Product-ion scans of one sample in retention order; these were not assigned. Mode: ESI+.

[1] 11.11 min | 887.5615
575.268;100 576.270;44 515.243;35 885.541;33 887.563;32 516.246;20 547.266;12 595.282;10 544.247;10 605.217;10 787.676;10 519.232;10 232.175;9 487.252;9 597.549;9 613.486;9 607.259;9 594.272;9

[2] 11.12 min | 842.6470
842.647;100 840.631;35 840.694;14 253.991;12 264.044;12 209.186;11 590.934;11 839.596;10 839.651;10 477.330;10 506.272;10 354.982;9 353.253;8 222.163;8 277.174;8 776.512;8 354.269;8 734.519;8

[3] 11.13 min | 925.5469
645.235;100 646.237;58 925.543;49 923.524;44 647.257;35 551.206;27 683.291;24 861.478;15 923.459;14 597.215;13 601.234;13 649.263;13 595.199;11 596.196;11 648.246;10 603.262;10 627.211;9 599.209;9

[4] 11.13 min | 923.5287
645.233;100 923.526;55 646.231;49 647.240;18 551.201;17 595.195;15 552.210;14 629.232;12 570.217;10 601.238;9 586.220;8 569.213;8 585.267;7 645.143;7 683.266;6 627.211;6 193.087;5 628.229;5

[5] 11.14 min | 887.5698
575.265;100 576.262;41 515.241;25 885.559;24 887.573;22 547.260;11 593.282;10 473.216;9 577.285;9 223.089;8 367.229;7 292.020;6 548.223;6 515.188;6 579.822;6 516.244;6 521.252;6 254.991;6

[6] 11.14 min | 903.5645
605.238;100 606.238;43 623.247;25 545.213;24 607.260;24 625.274;23 903.567;15 573.217;15 662.303;10 901.591;8 562.211;8 608.261;7 591.262;7 624.243;7 885.546;6 884.536;6 149.060;6 661.316;6

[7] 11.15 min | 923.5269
645.232;100 646.234;38 923.532;31 551.206;24 627.224;16 569.216;10 647.242;10 628.223;7 552.204;6 601.243;6 596.202;6 595.178;6 585.210;5

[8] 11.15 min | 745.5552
745.558;100 195.001;50 633.425;37 635.447;17 184.071;15 521.314;14 197.009;9 743.532;8 551.527;7 449.198;7 546.020;7 636.440;7 589.443;6 523.291;6 196.004;5 742.439;5 110.102;5 478.180;5

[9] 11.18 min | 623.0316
623.027;100 540.000;68 477.986;51 558.020;25 413.972;20 267.938;17 540.999;17 475.989;15 290.924;12 418.404;12 619.513;11 288.919;11 352.952;11 542.010;11 543.947;11 367.272;11 479.289;11 391.954;9

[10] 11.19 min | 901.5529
605.240;100 606.242;58 623.245;45 624.251;38 545.211;22 546.216;18 529.223;14 608.240;13 530.225;10 573.194;9 613.231;9 573.233;9 261.016;8 604.266;8 607.235;8 648.493;7 183.150;7 815.867;7

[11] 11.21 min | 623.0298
623.028;100 540.013;75 558.015;58 477.988;47 475.993;32 289.941;22 619.366;21 331.952;16 353.964;15 377.176;15 274.933;14 620.461;14 621.466;13 391.971;13 311.968;13 227.959;12 168.003;12 564.597;12

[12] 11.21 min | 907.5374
907.536;100 633.225;16 547.231;9 319.032;8 331.113;8 885.525;7 712.952;7 689.033;7 595.878;7 905.675;7 904.473;6 606.239;6 551.207;6 348.128;6 903.132;5 599.508;5 347.114;5 865.644;5

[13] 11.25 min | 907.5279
907.535;100 904.718;17 179.110;10 539.245;9 904.561;9 563.220;7 623.398;7 757.256;7 904.012;7 607.253;7 479.298;7 354.238;6 631.477;6 704.490;6 769.148;6 312.242;6 616.446;5 405.117;5

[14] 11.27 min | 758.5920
690.599;100 691.600;42 195.004;24 575.424;22 692.590;14 756.976;14 614.519;12 712.487;12 103.010;12 164.006;11 327.355;11 713.593;11 353.309;10 475.169;10 576.459;10 227.128;10 599.498;10 690.524;10

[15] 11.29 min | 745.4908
195.003;100 184.073;27 477.231;25 552.502;21 743.540;18 449.202;16 521.297;16 413.277;11 633.437;11 551.507;10 176.997;10 743.432;9 107.083;9 152.151;9 196.005;9 699.481;9 122.099;8 573.484;8

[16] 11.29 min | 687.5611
687.562;100 137.066;46 564.492;20 685.435;17 618.514;14 107.087;12 591.555;11 139.997;11 425.948;11 391.283;10 573.468;9 685.494;9 374.270;9 437.202;9 574.491;9 402.363;9 545.856;9 587.517;8

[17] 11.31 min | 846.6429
846.637;100 734.526;20 709.561;9 781.509;9 492.332;8 283.265;7 690.576;7 251.143;7 274.045;7 578.532;7 843.687;7 735.500;7 776.503;7 719.972;6 777.579;6 844.054;6 622.381;6 844.757;6

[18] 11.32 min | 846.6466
846.643;100 288.058;10 112.122;10 240.102;9 107.082;8 843.528;8 605.457;8 229.083;8 690.575;7 224.888;7 279.244;7 709.540;7 504.131;7 310.198;6 251.122;6 127.162;6 734.551;6 604.442;6

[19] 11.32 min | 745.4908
195.001;100 745.483;92 184.074;63 449.208;45 551.511;28 360.311;14 743.818;14 383.374;14 573.486;13 450.192;13 676.552;13 705.536;13 142.948;12 449.300;12 549.488;12 521.304;11 135.115;11 361.200;11

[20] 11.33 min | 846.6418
846.645;100 776.517;19 843.568;18 281.106;16 274.052;15 605.463;15 734.527;15 288.059;14 843.659;13 228.946;12 202.761;11 742.542;10 461.364;10 168.090;10 623.414;10 521.309;9 709.541;9 845.055;9

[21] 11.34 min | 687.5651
687.569;100 617.510;81 137.070;50 618.513;32 685.423;22 586.494;22 619.507;19 331.952;16 668.548;15 685.463;14 575.505;14 313.211;13 555.487;13 564.495;13 402.364;12 684.675;12 414.072;12 587.485;12

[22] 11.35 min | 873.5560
595.257;100 535.234;44 873.569;43 596.251;32 536.249;26 594.252;17 503.314;14 870.693;14 274.043;14 481.323;13 527.784;13 313.260;13 619.469;12 154.929;12 619.202;11 625.549;11 703.542;11 871.698;10

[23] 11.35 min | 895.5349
541.220;100 542.238;31 895.522;27 158.969;19 617.228;18 173.154;18 256.984;15 791.522;15 893.546;15 397.327;14 583.443;13 767.499;13 618.266;13 618.231;12 823.510;11 453.381;10 477.220;10 817.195;10

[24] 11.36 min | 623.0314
623.036;100 540.006;66 558.020;34 457.984;21 393.980;20 477.004;16 352.938;15 209.977;15 159.041;12 351.948;12 411.981;12 331.954;11 620.389;11 475.995;10 541.038;10 227.919;10 431.218;10 417.225;10

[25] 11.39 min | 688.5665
137.064;100 685.677;63 566.301;59 135.966;50 391.230;50 117.960;49 686.453;46 629.561;46 318.187;44 621.424;44 589.565;43 261.222;41 426.989;41 348.318;41 588.480;41 685.960;39 553.420;36 630.461;36

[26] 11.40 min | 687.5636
687.556;100 137.068;29 685.455;27 377.306;19 573.487;19 685.999;17 575.413;14 586.482;13 391.288;13 574.503;12 669.567;12 391.317;12 211.084;12 671.559;12 145.096;12 487.288;11 685.536;11 564.535;10

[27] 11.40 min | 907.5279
553.222;100 629.240;45 555.239;29 554.212;28 907.531;26 630.239;22 597.207;14 598.219;9 347.135;7 631.270;7 556.214;6 537.233;6 592.208;5 861.615;5 535.205;5 555.164;5 226.955;4 553.486;4

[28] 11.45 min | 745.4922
195.002;100 678.597;63 745.498;46 449.196;40 679.603;39 551.506;31 184.073;28 743.640;21 573.489;19 680.617;15 442.324;15 235.243;14 413.287;14 307.288;13 164.015;13 678.708;13 678.673;13 245.188;12

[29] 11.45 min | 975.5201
553.223;100 629.238;76 554.214;58 907.528;50 630.224;33 908.525;29 631.238;24 909.542;18 575.207;13 679.031;9 597.198;9 598.216;9 437.161;8 619.200;8 930.531;8 633.192;8 929.408;7 557.198;7

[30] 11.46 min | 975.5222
553.219;100 907.530;32 908.538;27 554.226;26 629.237;23 555.223;22 929.497;15 576.203;14 929.543;12 164.028;11 445.208;8 630.234;8 556.226;8 442.942;8 909.535;8 575.186;8 923.283;8 598.208;7

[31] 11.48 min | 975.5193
554.216;100 908.526;74 553.219;72 907.546;48 929.518;39 630.243;36 555.223;25 931.112;25 629.234;24 359.055;21 575.198;17 629.273;14 467.371;13 652.211;12 972.471;12 597.223;12 535.344;11 915.642;10

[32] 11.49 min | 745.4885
195.002;100 745.479;42 678.598;34 551.511;20 449.205;14 743.528;13 477.221;12 184.071;12 662.458;10 463.223;10 679.594;9 676.588;8 477.261;8 196.006;8 678.708;7 95.090;7 124.936;7 742.481;7

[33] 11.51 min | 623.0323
540.007;100 623.029;86 413.982;40 455.982;29 541.008;24 558.054;24 621.400;24 125.986;23 477.984;21 351.964;20 225.931;19 338.273;19 168.006;18 393.980;18 121.101;17 184.924;17 205.982;17 109.101;17

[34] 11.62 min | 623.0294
540.006;100 623.031;54 115.084;21 541.009;20 393.973;16 477.984;16 478.989;16 413.974;14 559.016;12 311.948;11 123.997;11 457.980;11 245.939;11 116.969;11 236.128;10 557.000;10 394.964;10 351.952;9

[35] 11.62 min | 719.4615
603.534;100 625.517;42 195.004;37 622.502;31 449.212;28 427.231;26 717.566;25 457.236;24 600.503;21 111.117;21 173.074;21 599.496;21 551.495;20 463.213;18 438.413;17 531.975;16 263.240;15 587.449;15

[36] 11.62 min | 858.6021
722.624;100 856.211;42 723.624;31 724.635;25 798.645;13 856.643;11 116.969;10 274.055;10 183.061;9 724.581;8 818.989;8 788.486;8 656.040;8 319.211;7 611.285;7 793.552;7 142.949;7 275.048;7

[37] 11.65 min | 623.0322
623.039;100 540.011;73 558.013;31 477.992;21 395.971;18 455.984;17 415.967;17 476.005;14 173.158;13 217.101;12 115.963;12 287.958;12 455.948;12 115.094;12 191.958;11 186.964;11 333.947;11 475.341;10

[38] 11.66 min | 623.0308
540.007;100 623.032;100 541.014;43 455.987;41 291.947;39 476.003;37 477.992;32 393.980;29 619.391;22 164.050;22 558.019;22 168.005;19 274.925;18 204.986;17 542.002;15 557.951;14 311.944;14 455.948;14

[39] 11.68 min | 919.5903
919.586;100 641.281;48 581.275;47 642.317;35 593.276;33 582.270;26 164.944;24 300.937;18 739.977;17 887.566;14 266.184;14 917.410;14 362.928;13 594.290;13 563.502;13 498.136;13 881.238;13 637.251;12

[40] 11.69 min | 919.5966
919.593;100 641.303;48 640.276;25 581.278;23 642.304;21 533.252;19 887.577;19 916.177;18 225.143;12 594.269;12 321.145;12 593.279;12 394.230;11 571.252;11 593.229;11 313.243;11 546.237;10 644.326;10

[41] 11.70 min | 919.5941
919.589;100 641.296;75 642.298;71 640.289;41 582.267;19 593.293;16 915.613;14 581.204;13 609.267;13 568.264;13 781.482;13 348.035;13 592.262;12 581.275;12 767.454;12 833.936;12 641.382;11 851.291;11

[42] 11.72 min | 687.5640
687.562;100 137.072;43 573.496;24 685.435;20 685.593;14 240.242;14 574.486;14 671.544;13 670.788;12 685.568;12 415.326;12 225.104;11 115.962;11 438.805;11 565.521;11 564.495;11 447.270;10 590.518;10

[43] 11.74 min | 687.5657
687.575;100 574.493;20 587.490;18 545.372;16 564.545;14 210.144;14 573.487;14 685.431;14 683.977;13 293.259;13 391.302;13 469.562;12 565.498;12 137.071;12 616.532;12 279.239;11 685.494;11 555.282;11

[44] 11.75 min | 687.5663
687.570;100 564.505;22 137.064;16 369.101;14 685.437;13 279.208;12 685.485;11 573.476;11 260.151;10 120.966;10 549.050;9 573.393;9 684.573;8 668.622;8 684.454;7 295.141;7 621.990;7 670.548;7

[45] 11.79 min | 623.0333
623.033;100 540.016;89 477.991;40 475.990;37 558.023;29 455.983;28 331.938;21 117.966;20 393.966;20 309.957;17 373.197;17 434.016;15 194.962;13 620.367;13 352.941;13 207.984;13 253.132;13 373.960;13

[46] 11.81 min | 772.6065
704.620;100 705.618;34 706.612;14 184.076;6 727.603;5 726.581;5 97.118;5 704.531;4 335.215;4 706.662;4

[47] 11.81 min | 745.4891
195.003;100 745.484;40 551.503;19 449.208;11 184.073;11 195.981;7 573.495;7 147.115;7 742.462;7 679.042;6 124.941;6 299.260;6 741.449;6 477.256;5 517.410;5 401.203;5 209.148;5 291.267;5

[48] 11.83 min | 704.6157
704.616;100 622.014;25 438.207;22 449.202;20 667.581;13 702.593;13 684.550;12 660.999;11 702.663;11 433.214;11 382.195;10 206.081;10 477.335;10 503.477;10 589.524;10 701.582;10 383.100;9 685.531;9

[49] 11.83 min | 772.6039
704.622;100 705.618;55 706.622;15 184.074;9 195.005;8 727.432;6

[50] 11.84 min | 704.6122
704.619;100 449.207;9 622.019;9 265.259;9 605.510;8 124.937;8 438.203;8 380.220;7 669.430;7 702.577;6 111.113;6 402.287;6 640.435;6 701.589;6 449.341;5 608.391;5 630.077;5 593.000;5

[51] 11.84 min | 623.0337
623.035;100 540.008;94 477.990;69 331.954;41 558.009;34 621.420;32 391.977;25 430.314;23 475.996;23 309.953;23 238.931;21 393.971;21 163.117;20 267.943;20 208.955;20 273.106;20 280.255;20 349.970;20

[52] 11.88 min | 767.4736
767.483;100 216.988;27 194.997;25 563.491;24 109.102;22 764.864;22 198.972;21 475.238;17 748.528;17 137.060;16 133.984;15 261.260;14 604.521;14 260.223;14 146.980;14 198.949;13 381.340;13 569.261;13

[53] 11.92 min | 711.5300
433.307;100 709.541;89 589.518;46 613.511;46 434.314;44 413.284;29 120.966;27 591.544;22 288.242;20 365.204;20 612.515;20 113.099;18 709.475;18 521.535;17 358.293;16 611.505;15 614.519;15 246.064;13

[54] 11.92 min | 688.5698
688.567;100 137.068;63 573.493;31 159.075;30 574.480;28 670.543;28 686.598;27 686.660;24 391.298;22 140.128;19 184.003;17 124.942;16 532.428;15 116.068;14 656.596;14 520.984;13 317.198;13 559.300;12

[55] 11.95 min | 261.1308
261.134;100 243.067;16 116.964;15 145.109;14 230.859;12 160.082;10 191.132;9

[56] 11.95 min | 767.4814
198.976;100 164.008;48 767.480;42 709.487;20 439.288;19 764.535;17 704.611;16 765.529;16 120.966;15 763.634;13 497.234;12 730.518;12 465.028;12 454.307;12 147.993;12 316.114;12 199.032;11 631.047;11

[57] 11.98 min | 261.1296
261.133;100 174.870;12 213.007;11 146.069;9 144.965;9 220.165;8 147.078;7 105.072;7 202.862;6 207.116;6 173.109;6 206.118;4 170.985;3

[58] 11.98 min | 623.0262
623.034;100 540.010;76 415.972;38 393.966;36 558.022;33 125.994;24 455.990;23 477.979;18 542.038;15 559.033;15 234.147;15 373.202;14 478.991;14 585.055;14 435.980;13 616.700;12 416.021;12 308.927;11

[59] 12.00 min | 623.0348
540.007;100 623.027;92 413.972;55 477.979;45 558.019;30 415.970;25 540.997;24 620.369;20 359.234;18 475.990;18 229.916;17 557.979;17 594.712;17 225.106;17 418.964;17 557.634;17 204.969;16 168.002;16

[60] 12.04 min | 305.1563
305.157;100 158.004;13 177.110;8 247.091;8 212.234;8

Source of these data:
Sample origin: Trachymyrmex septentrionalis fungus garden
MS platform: maXis
Study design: Fungus garden extracts from Trachymyrmex septentrionalis ant colonies were profiled by LC-MS/MS to test an ion identity networking workflow. The design is observational across colonies, with methanol blanks and a standard mix.
Method: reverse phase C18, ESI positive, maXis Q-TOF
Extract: dichloromethane-methanol 2:1
Material: fungus garden
Latitude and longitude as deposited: 34.92 N, 79.35 W
Title: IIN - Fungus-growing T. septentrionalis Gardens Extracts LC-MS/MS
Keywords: Trachymyrmex septentrionalis, Fungus-growing ants
